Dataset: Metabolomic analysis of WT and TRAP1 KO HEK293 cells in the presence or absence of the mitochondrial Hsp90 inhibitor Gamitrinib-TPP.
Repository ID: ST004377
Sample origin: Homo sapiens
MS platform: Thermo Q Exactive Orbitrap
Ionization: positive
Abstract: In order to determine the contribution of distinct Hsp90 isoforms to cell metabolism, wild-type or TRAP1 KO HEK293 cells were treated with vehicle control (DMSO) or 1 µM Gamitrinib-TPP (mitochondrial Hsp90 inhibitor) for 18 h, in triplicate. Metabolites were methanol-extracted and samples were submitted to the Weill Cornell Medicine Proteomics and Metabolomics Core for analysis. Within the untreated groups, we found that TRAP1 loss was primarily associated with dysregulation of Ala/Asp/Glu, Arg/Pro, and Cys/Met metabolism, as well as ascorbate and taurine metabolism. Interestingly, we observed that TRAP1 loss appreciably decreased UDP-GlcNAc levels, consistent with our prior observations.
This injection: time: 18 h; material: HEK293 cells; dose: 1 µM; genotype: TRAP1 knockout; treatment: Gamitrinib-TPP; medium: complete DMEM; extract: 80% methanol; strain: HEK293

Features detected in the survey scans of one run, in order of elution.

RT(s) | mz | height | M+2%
748 | 122.995 | 6.8e4 | -
748 | 123.979 | 5.3e4 | -
748 | 184.082 | 4.6e4 | -
748 | 127.087 | 4.4e4 | -
748 | 126.128 | 4.3e4 | -
748 | 667.087 | 3.0e4 | -
748 | 72.081 | 2.7e4 | -
748 | 332.043 | 2.5e4 | -
748 | 202.144 | 2.2e4 | -
748 | 400.244 | 2.1e4 | -
748 | 473.141 | 2.0e4 | -
748 | 307.091 | 1.9e4 | -
750 | 295.150 | 2.2e5 | -
750 | 483.045 | 1.4e5 | -
750 | 235.092 | 1.0e5 | -
750 | 394.193 | 8.2e4 | -
750 | 212.026 | 6.9e4 | -
750 | 239.031 | 4.8e4 | -
750 | 296.097 | 4.3e4 | -
750 | 868.134 | 3.5e4 | -
750 | 212.066 | 3.5e4 | -
750 | 178.123 | 3.2e4 | -
750 | 212.074 | 3.0e4 | -
750 | 616.157 | 2.9e4 | -
750 | 226.180 | 2.6e4 | -
750 | 200.023 | 2.5e4 | -
750 | 415.149 | 2.1e4 | -
750 | 367.997 | 2.1e4 | -
750 | 154.123 | 2.0e4 | -
750 | 264.054 | 1.6e4 | -
751 | 291.155 | 1.1e5 | -
751 | 429.040 | 1.0e5 | -
751 | 447.172 | 4.7e4 | -
751 | 228.196 | 3.8e4 | -
751 | 416.117 | 3.0e4 | -
751 | 850.107 | 2.9e4 | -
751 | 172.097 | 2.8e4 | -
751 | 519.178 | 2.5e4 | -
751 | 127.061 | 2.4e4 | -
751 | 187.180 | 2.3e4 | -
751 | 489.024 | 2.2e4 | -
751 | 316.065 | 2.2e4 | -
751 | 185.092 | 1.7e4 | -
751 | 252.108 | 1.5e4 | -
752 | 205.082 | 2.2e5 | -
752 | 262.103 | 1.8e5 | -
752 | 324.059 | 5.7e4 | -
752 | 253.970 | 4.6e4 | -
752 | 156.102 | 3.3e4 | -
752 | 249.054 | 3.1e4 | -
752 | 158.118 | 2.9e4 | -
752 | 284.079 | 2.1e4 | -
752 | 76.076 | 2.0e4 | -
752 | 277.989 | 2.0e4 | -
752 | 244.093 | 2.0e4 | -
752 | 310.132 | 2.0e4 | -
752 | 324.128 | 1.7e4 | -
752 | 115.050 | 1.6e4 | -
753 | 237.996 | 2.3e5 | -
753 | 819.124 | 2.2e5 | 11
753 | 615.154 | 1.2e5 | -
753 | 616.045 | 4.1e4 | -
753 | 830.155 | 4.0e4 | -
753 | 404.023 | 3.1e4 | -
753 | 661.054 | 2.9e4 | -
753 | 596.163 | 2.4e4 | -
753 | 203.183 | 1.8e4 | -
754 | 422.036 | 1.5e5 | -
754 | 841.106 | 1.2e5 | -
754 | 405.009 | 9.4e4 | -
754 | 128.953 | 7.0e4 | -
754 | 863.088 | 6.6e4 | -
754 | 350.228 | 2.5e4 | -
754 | 233.113 | 2.1e4 | -
754 | 214.969 | 1.8e4 | -
756 | 367.117 | 1.5e5 | -
756 | 652.052 | 1.3e5 | -
756 | 450.018 | 1.1e5 | -
756 | 407.109 | 8.9e4 | -
756 | 335.073 | 5.9e4 | -
756 | 646.044 | 3.6e4 | -
756 | 208.075 | 2.7e4 | -
756 | 430.041 | 2.5e4 | -
756 | 206.085 | 2.2e4 | -
756 | 668.026 | 2.0e4 | -
756 | 426.990 | 1.9e4 | -
757 | 353.984 | 9.3e4 | -
757 | 332.001 | 6.4e4 | -
757 | 164.930 | 5.7e4 | -
757 | 381.150 | 3.9e4 | -
757 | 120.056 | 3.3e4 | -
757 | 391.968 | 3.2e4 | -
758 | 499.116 | 2.3e5 | 8
758 | 247.094 | 5.3e4 | -
758 | 728.047 | 3.6e4 | -
758 | 411.160 | 2.9e4 | -
758 | 349.054 | 1.6e4 | -
760 | 706.065 | 1.4e5 | -
760 | 379.128 | 6.2e4 | -
760 | 293.098 | 4.3e4 | -
760 | 438.171 | 2.8e4 | -
760 | 304.175 | 2.2e4 | -
760 | 278.909 | 1.8e4 | -
760 | 304.906 | 1.7e4 | -
761 | 168.065 | 2.4e5 | -
761 | 126.055 | 1.6e5 | -
761 | 243.074 | 1.5e5 | -
761 | 233.042 | 5.7e4 | -
761 | 529.919 | 3.9e4 | -
761 | 551.901 | 3.4e4 | -
761 | 394.128 | 3.2e4 | -
762 | 253.008 | 6.9e4 | -
762 | 263.028 | 4.0e4 | -
762 | 127.039 | 2.8e4 | -
762 | 202.107 | 2.2e4 | -
762 | 469.106 | 2.0e4 | -
762 | 140.070 | 1.9e4 | -
762 | 487.116 | 1.8e4 | -
762 | 638.927 | 1.7e4 | -
762 | 150.055 | 1.7e4 | -
762 | 228.123 | 1.6e4 | -
763 | 221.077 | 6.9e4 | -
763 | 182.045 | 2.3e4 | -
765 | 231.026 | 7.9e4 | -
765 | 218.943 | 5.3e4 | -
765 | 248.053 | 4.7e4 | -
765 | 811.729 | 3.5e4 | -
765 | 300.983 | 2.9e4 | -
765 | 279.005 | 1.8e4 | -
765 | 435.891 | 1.6e4 | -
765 | 97.028 | 1.5e4 | -
766 | 248.087 | 1.4e5 | -
766 | 196.961 | 7.5e4 | -
766 | 531.864 | 7.4e4 | -
766 | 98.984 | 4.7e4 | -
766 | 213.016 | 2.7e4 | -
766 | 371.111 | 2.5e4 | -
766 | 311.964 | 2.1e4 | -
766 | 395.877 | 2.1e4 | -
766 | 417.927 | 1.7e4 | -
766 | 610.184 | 1.7e4 | -
766 | 605.895 | 1.7e4 | -
767 | 353.920 | 2.1e5 | -
767 | 540.834 | 1.1e5 | -
767 | 400.900 | 1.1e5 | -
767 | 578.775 | 1.0e5 | -
767 | 654.769 | 8.7e4 | -
767 | 454.816 | 7.3e4 | -
767 | 140.011 | 6.6e4 | -
767 | 658.741 | 6.5e4 | -
767 | 476.827 | 5.8e4 | -
767 | 556.793 | 5.6e4 | -
767 | 239.139 | 5.5e4 | -
767 | 116.011 | 5.4e4 | -
767 | 414.884 | 5.3e4 | -
767 | 396.861 | 5.2e4 | -
767 | 653.786 | 3.9e4 | -
767 | 629.840 | 3.9e4 | -
767 | 399.904 | 3.6e4 | -
767 | 357.934 | 3.4e4 | -
767 | 680.766 | 2.9e4 | -
767 | 539.837 | 2.8e4 | -
767 | 507.918 | 2.8e4 | -
767 | 637.827 | 2.8e4 | -
767 | 161.993 | 2.7e4 | -
767 | 430.861 | 2.6e4 | -
767 | 294.938 | 2.6e4 | -
767 | 120.966 | 2.6e4 | -
767 | 413.887 | 2.5e4 | -
767 | 620.799 | 2.3e4 | -
767 | 316.961 | 2.2e4 | -
767 | 612.813 | 1.8e4 | -
767 | 241.154 | 1.7e4 | -
767 | 422.882 | 1.6e4 | -
767 | 444.864 | 1.6e4 | -
767 | 490.892 | 1.5e4 | -
767 | 152.128 | 1.5e4 | -
767 | 777.759 | 1.4e4 | -
768 | 573.820 | 9.6e4 | -
768 | 557.860 | 5.7e4 | -
768 | 514.837 | 5.5e4 | -
768 | 392.915 | 3.0e4 | -
768 | 373.911 | 2.9e4 | -
768 | 642.782 | 2.6e4 | -
768 | 718.706 | 1.9e4 | -
768 | 300.084 | 1.8e4 | -
768 | 202.144 | 1.7e4 | -
768 | 213.160 | 1.6e4 | -
768 | 638.810 | 1.6e4 | -
768 | 727.817 | 1.6e4 | -
768 | 114.095 | 1.4e4 | -
770 | 146.027 | 1.0e5 | -
770 | 638.740 | 2.1e4 | -
770 | 213.988 | 1.8e4 | -
770 | 556.864 | 1.6e4 | -
770 | 149.023 | 1.5e4 | -
770 | 169.086 | 1.4e4 | -
771 | 145.049 | 4.3e4 | -
771 | 434.886 | 3.2e4 | -
771 | 409.941 | 2.5e4 | -
